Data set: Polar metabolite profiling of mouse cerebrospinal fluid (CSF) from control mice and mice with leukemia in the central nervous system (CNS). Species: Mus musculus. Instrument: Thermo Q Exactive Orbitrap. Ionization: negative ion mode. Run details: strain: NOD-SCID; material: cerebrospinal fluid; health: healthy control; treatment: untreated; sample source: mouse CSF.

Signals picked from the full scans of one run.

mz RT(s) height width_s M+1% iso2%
124.040 435 1.3e6 94 - -
504.987 435 1.2e6 3 - -
347.044 435 1.2e6 10 - -
395.064 435 1.2e6 4 - -
73.030 435 1.1e6 30 - -
120.038 435 1.1e6 6 - -
183.030 435 1.1e6 29 - -
579.103 435 1.1e6 4 - -
122.007 435 1.1e6 8 - -
345.064 435 1.1e6 5 - -
320.080 435 1.0e6 4 - -
303.073 435 1.0e6 8 - -
112.012 435 9.8e5 21 - -
234.062 435 9.5e5 7 - -
273.073 435 9.4e5 21 - -
400.056 435 9.2e5 6 - -
378.989 435 8.8e5 6 - -
220.083 435 8.4e5 8 - -
384.051 435 8.4e5 4 - -
237.062 435 8.3e5 10 - -
246.062 435 8.2e5 10 - -
248.078 435 8.2e5 7 - -
188.057 435 8.0e5 11 - -
150.002 435 7.9e5 6 - -
392.053 435 7.8e5 4 - -
288.073 435 7.8e5 5 - -
255.062 435 7.7e5 7 - -
327.036 435 7.6e5 10 - -
418.081 435 7.2e5 5 - -
409.081 435 7.2e5 6 - -
388.058 435 7.2e5 6 - -
157.014 435 6.5e5 8 - -
303.084 435 6.4e5 6 - -
215.056 435 6.2e5 6 - -
399.072 435 6.2e5 6 - -
434.063 435 6.2e5 6 - -
112.040 435 6.1e5 25 - -
185.046 435 5.8e5 32 - -
385.090 435 5.7e5 6 - -
123.015 435 5.5e5 6 - -
359.030 435 5.3e5 3 - -
333.084 435 5.0e5 9 - -
416.052 435 4.8e5 8 - -
255.051 435 4.7e5 11 - -
517.064 435 4.6e5 5 - -
519.081 435 4.5e5 10 - -
313.105 435 4.3e5 6 - -
270.062 435 4.2e5 11 - -
591.103 435 4.1e5 3 - -
301.981 435 4.0e5 3 - -
533.096 435 4.0e5 6 - -
315.027 435 3.9e5 6 - -
300.073 436 3.3e6 6 14 -
277.038 436 3.2e6 6 - -
318.051 436 2.3e6 5 - -
272.972 436 1.9e6 6 - -
301.038 436 1.6e6 6 - -
401.041 436 1.3e6 5 - -
537.091 436 1.2e6 5 - -
536.107 436 6.0e5 4 - -
551.106 436 5.7e5 6 - -
446.062 436 5.3e5 6 - -
127.004 436 4.9e6 22 - -
113.024 436 3.5e6 14 - -
169.014 436 3.1e6 11 - -
90.028 436 2.6e6 13 - -
593.960 436 2.5e6 7 28 -
277.057 436 2.5e6 10 - -
199.025 436 2.2e6 8 - -
276.053 436 2.2e6 4 - -
174.041 436 2.1e6 13 - -
337.067 436 2.0e6 10 - -
249.062 436 2.0e6 10 - -
361.078 436 1.9e6 22 - -
72.993 436 1.9e6 14 - -
381.970 436 1.8e6 6 - -
333.047 436 1.6e6 9 - -
132.030 436 1.5e6 8 - -
357.048 436 1.4e6 7 - -
139.999 436 1.3e6 8 - -
167.005 436 1.3e6 13 - -
376.058 436 1.1e6 5 - -
255.015 436 1.1e6 7 - -
292.068 436 1.1e6 7 - -
377.073 436 9.6e5 19 - -
436.091 436 9.0e5 6 43 -
215.068 436 9.0e5 13 - -
430.068 436 8.9e5 10 - -
156.030 436 8.6e5 11 - -
394.080 436 8.2e5 6 - -
275.057 436 8.1e5 5 - -
283.046 436 8.1e5 6 - -
102.020 436 7.6e5 8 - -
276.042 436 7.2e5 6 - -
225.041 436 7.2e5 14 - -
232.046 436 7.0e5 8 - -
197.031 436 7.0e5 11 - -
355.976 436 6.9e5 5 - -
244.046 436 6.7e5 16 - -
419.084 436 6.7e5 31 - -
286.057 436 6.3e5 14 - -
313.021 436 6.3e5 5 - -
393.096 436 6.2e5 5 - -
246.043 436 6.2e5 8 - -
461.061 436 6.1e5 8 - -
223.046 436 5.7e5 8 - -
383.062 436 5.6e5 8 - -
274.025 436 5.5e5 3 - -
256.046 436 5.3e5 18 - -
343.034 436 5.3e5 5 - -
268.046 436 5.1e5 8 - -
398.960 436 4.9e5 5 - -
475.091 436 4.8e5 6 - -
477.052 436 4.8e5 11 - -
384.079 436 4.7e5 5 - -
296.476 436 4.6e5 8 - -
295.987 436 4.5e5 5 - -
332.062 436 4.3e5 10 - -
509.097 436 4.2e5 3 - -
415.070 436 4.2e5 5 - -
341.052 436 4.1e5 9 - -
403.055 436 4.0e5 6 - -
379.053 436 4.0e5 11 - -
433.066 437 1.4e6 7 - -
271.046 437 7.9e5 25 - -
227.020 437 6.1e5 12 - -
353.037 438 4.5e6 11 13 -
76.012 438 4.5e6 11 - -
362.055 438 4.3e6 6 23 -
359.063 438 4.1e6 14 15 27
365.036 438 3.5e6 10 - -
463.054 438 3.2e6 13 15 -
304.068 438 2.9e6 8 - -
377.054 438 2.8e6 7 - -
405.049 438 2.4e6 7 17 -
387.038 438 2.2e6 6 - -
289.038 438 1.9e6 6 - -
239.020 438 1.6e6 23 - -
309.083 438 1.6e6 11 - -
77.013 438 1.5e6 10 - -
298.003 438 1.5e6 13 - -
244.015 438 1.4e6 5 - -
205.035 438 1.3e6 14 - -
417.049 438 1.2e6 14 - -
462.058 438 9.0e5 10 - -
404.052 438 6.7e5 7 - -
251.997 438 6.4e5 5 - -
287.008 438 6.4e5 5 - -
354.068 438 6.0e5 5 - -
556.983 438 6.0e5 6 - -
232.055 438 5.7e5 15 - -
284.041 438 5.1e5 11 - -
445.044 438 4.8e5 6 - -
375.038 438 4.8e5 14 - -
386.042 438 4.7e5 6 - -
74.991 438 4.4e5 6 - -
328.068 438 4.1e5 8 - -
346.023 438 4.1e5 5 - -
595.957 438 3.9e5 5 - -
505.065 439 3.0e6 7 20 -
332.031 439 1.8e6 7 - -
527.008 439 1.5e6 6 21 -
241.021 439 9.3e5 12 - -
317.033 439 5.0e5 5 - -
323.026 439 4.7e6 5 9 -
71.014 439 4.0e6 17 - -
264.073 439 9.3e5 19 - -
401.054 439 9.1e5 7 - -
504.068 439 8.8e5 5 - -
477.070 439 8.6e5 7 - -
264.044 439 6.3e5 20 - -
334.022 439 6.2e5 16 - -
193.008 439 5.3e5 33 - -
343.012 439 5.2e5 5 - -
432.048 439 4.8e5 10 - -
332.043 439 4.7e5 6 - -
345.083 439 4.4e5 35 - -
275.997 440 9.2e5 15 - -
187.098 441 4.7e6 14 - -
245.030 441 3.4e6 23 - -
333.019 441 2.9e6 13 - -
327.960 441 2.7e6 10 - -
289.029 441 2.1e6 17 - -
433.044 441 1.6e6 8 - -
152.996 441 1.5e6 10 - -
277.020 441 1.0e6 10 - -
330.028 441 9.3e5 7 - -
403.033 441 7.8e5 10 - -
154.051 441 7.2e5 16 - -
243.015 441 6.6e5 17 - -
320.062 441 5.8e5 6 - -
88.040 441 5.7e5 19 - -
134.046 441 4.5e5 11 - -
197.977 441 4.5e5 16 - -
469.084 441 4.2e5 6 - -
166.051 441 4.0e5 24 - -
171.041 442 3.1e6 17 - -
151.026 442 7.8e5 10 - -
114.056 442 6.3e5 17 - -
195.030 442 5.2e5 21 - -
139.040 442 4.7e5 16 - -
272.041 442 4.0e5 16 - -
360.026 444 4.4e6 8 - -
392.064 444 1.5e6 7 - -
279.036 444 1.3e6 11 - -
390.037 444 3.8e6 7 - -
535.075 444 2.3e6 8 18 -
120.070 444 1.9e6 19 - -
241.036 444 1.0e6 13 - -
200.057 444 1.0e6 29 - -
425.058 444 9.4e5 8 - -
315.017 444 9.4e5 8 - -
396.971 444 8.4e5 4 - -
360.039 444 8.2e5 13 - -
376.034 444 6.4e5 12 - -
126.905 444 6.2e5 8 - -
534.078 444 6.0e5 8 - -
387.821 444 5.5e5 5 - -
455.069 444 4.7e5 10 - -
527.089 444 4.6e5 13 - -
212.057 444 4.6e5 13 - -
227.068 444 4.5e5 17 - -
181.026 444 4.4e5 11 - -
467.069 444 4.2e5 10 - -
180.088 446 2.0e6 14 - -
85.030 446 2.0e6 17 - -
231.015 446 8.0e5 8 - -
586.994 446 7.6e5 14 - -
473.038 446 5.9e5 10 - -
406.044 446 5.6e5 14 44 -
475.055 446 5.1e5 16 - -
261.026 446 4.9e5 11 - -
499.094 446 4.6e5 14 - -
491.086 446 4.4e5 13 - -
345.047 447 1.3e6 24 - -
104.035 447 6.3e5 29 - -
121.070 447 5.5e5 19 - -
146.063 447 4.5e5 13 - -
369.047 447 4.5e5 20 - -
349.078 448 3.5e6 14 14 -
431.064 448 2.5e6 11 15 -
423.079 448 1.1e6 11 22 -
454.009 448 5.8e5 13 22 -
391.089 448 5.4e5 32 - -
461.075 449 3.8e6 10 18 -
213.041 449 3.1e6 13 - -
219.051 449 2.3e6 19 - -
291.036 449 2.3e6 14 - -
159.030 449 2.0e6 25 - -
453.089 449 1.2e6 11 10 -
503.049 449 1.1e6 8 - -
460.079 449 1.1e6 8 - -
373.078 449 7.4e5 30 - -
393.068 449 7.2e5 20 - -
196.025 449 5.4e5 10 - -
605.118 449 5.1e5 10 17 -
70.030 449 4.6e5 8 - -
157.051 449 4.5e5 6 - -
137.025 449 4.5e5 37 - -
363.094 449 3.9e5 41 - -
493.065 450 4.4e6 11 - -
433.080 450 1.9e6 8 14 -
245.078 450 1.1e6 16 - -
375.058 450 9.4e5 17 - -
148.062 450 7.0e5 27 - -
299.041 450 6.3e5 25 - -
351.074 450 4.5e5 11 - -
432.084 450 4.2e5 8 - -
430.081 450 4.1e5 10 - -
407.084 450 4.0e5 15 - -
197.979 450 3.9e5 10 - -
439.074 450 3.9e5 13 - -
265.057 452 3.7e6 15 - -
465.070 452 1.2e6 11 - -
151.061 452 3.0e6 16 - -
141.019 452 1.6e6 37 - -
485.079 452 1.3e6 12 - -
125.024 452 1.2e6 81 - -
492.068 452 1.1e6 12 - -
298.057 452 8.7e5 17 - -
494.068 452 7.4e5 11 - -
201.052 452 7.1e5 25 - -
453.106 452 5.4e5 8 - -
476.086 452 5.1e5 13 - -
130.087 452 4.6e5 19 - -
521.096 452 4.5e5 10 - -
573.092 452 4.2e5 10 - -
201.088 452 4.1e5 10 - -
319.068 453 2.5e6 18 14 -
343.031 453 9.3e5 10 - -
287.058 453 7.2e5 16 - -
562.112 454 1.5e6 8 - -
343.068 454 1.2e6 22 6 -
286.920 454 1.2e6 57 - -
531.117 454 9.3e5 8 10 -
689.028 454 8.1e5 7 36 -
394.992 454 7.2e5 19 - -
259.977 454 7.0e5 4 - -
172.033 454 6.7e5 17 - -
426.938 454 6.7e5 18 - -
394.987 454 5.7e5 16 - -
183.049 454 5.2e5 8 - -
148.994 454 5.0e5 24 - -
216.023 454 4.9e5 13 - -
181.070 454 4.3e5 13 - -
266.060 454 4.2e5 13 - -
223.025 454 4.1e5 11 - -
190.094 455 5.0e6 13 - -
180.067 455 4.1e6 13 - -
181.992 455 4.1e6 37 - -
380.987 455 2.0e6 38 15 -
138.002 455 1.5e6 43 - -
458.903 455 1.3e6 13 - -
155.035 455 1.1e6 30 - -
243.051 455 1.1e6 19 - -
376.079 455 1.0e6 20 - -
203.037 455 9.8e5 35 - -
265.074 455 9.1e5 6 - -
263.066 455 8.6e5 19 - -
460.901 455 7.2e5 14 - -
261.073 455 7.2e5 8 - -
178.992 455 6.6e5 48 - -
234.079 455 5.4e5 8 - -
317.975 455 5.1e5 10 - -
237.125 455 4.0e5 24 - -
374.079 456 1.9e6 22 - -
406.068 457 4.9e6 23 - -
587.112 457 2.7e6 16 35 -
595.097 457 1.5e6 8 34 -
188.025 457 1.5e6 14 - -
153.019 457 9.4e5 29 - -
141.067 457 4.2e5 11 - -
295.885 457 4.0e5 22 - -
219.042 458 1.4e6 10 - -
185.057 458 1.4e6 25 - -
163.061 458 1.1e6 65 - -
288.918 458 6.8e5 24 - -
254.999 458 5.9e5 10 - -
168.013 458 5.4e5 35 - -
217.083 458 4.6e5 10 - -
127.004 460 2.0e6 6 - -
423.024 460 1.1e6 15 - -
254.006 460 6.0e5 19 - -
122.025 460 5.4e5 38 - -
211.046 460 5.4e5 10 - -
98.967 460 5.2e5 16 - -
242.067 460 4.6e5 4 - -
104.999 460 4.1e5 8 - -
214.036 462 2.2e6 18 - -
149.046 462 2.0e6 30 - -
136.040 462 9.7e5 73 - -
166.054 462 9.0e5 51 - -
218.947 462 5.4e5 8 - -
352.973 462 5.3e5 6 - -
219.015 462 4.7e5 6 - -
318.045 462 4.2e5 10 - -
341.019 463 3.8e6 18 13 -
234.992 463 1.6e6 14 - -
187.073 463 1.3e6 18 - -
100.988 463 4.5e5 8 - -
105.038 463 4.3e5 11 - -
219.042 465 2.0e6 13 - -
292.067 465 8.1e5 13 - -
316.068 465 6.0e5 14 - -
218.067 465 4.5e5 25 - -
106.026 465 4.5e5 11 - -
397.042 465 4.0e5 13 - -
578.931 465 3.9e5 16 - -
105.023 466 4.3e6 21 - -
170.046 466 7.2e5 67 - -
151.996 466 6.0e5 6 - -
186.041 468 1.1e6 32 - -
219.017 468 9.2e5 10 - -
130.051 468 7.5e5 65 - -
392.065 468 5.3e5 10 - -
165.019 468 3.9e5 25 - -
193.055 468 3.9e5 6 - -
219.021 470 2.9e6 27 - -
104.990 470 1.5e6 14 - -
218.944 470 6.8e5 16 - -
222.040 470 5.8e5 5 - -
244.046 470 4.1e5 8 - -
184.062 470 4.1e5 6 - -
617.124 470 4.0e5 27 - -
578.056 471 6.5e5 14 - -
219.118 471 6.8e5 22 - -
346.047 471 6.2e5 8 - -
100.988 471 5.9e5 11 - -
409.099 471 4.3e5 10 - -
306.064 473 3.1e6 20 - -
347.043 473 1.9e6 15 - -
131.016 473 1.3e6 32 - -
294.083 473 1.2e6 26 - -
229.036 473 1.2e6 25 - -
118.015 473 1.0e6 30 - -
350.073 473 9.7e5 16 - -
269.030 473 8.7e5 25 - -
408.096 473 7.8e5 15 - -
425.058 473 6.5e5 14 - -
345.064 473 5.2e5 25 - -
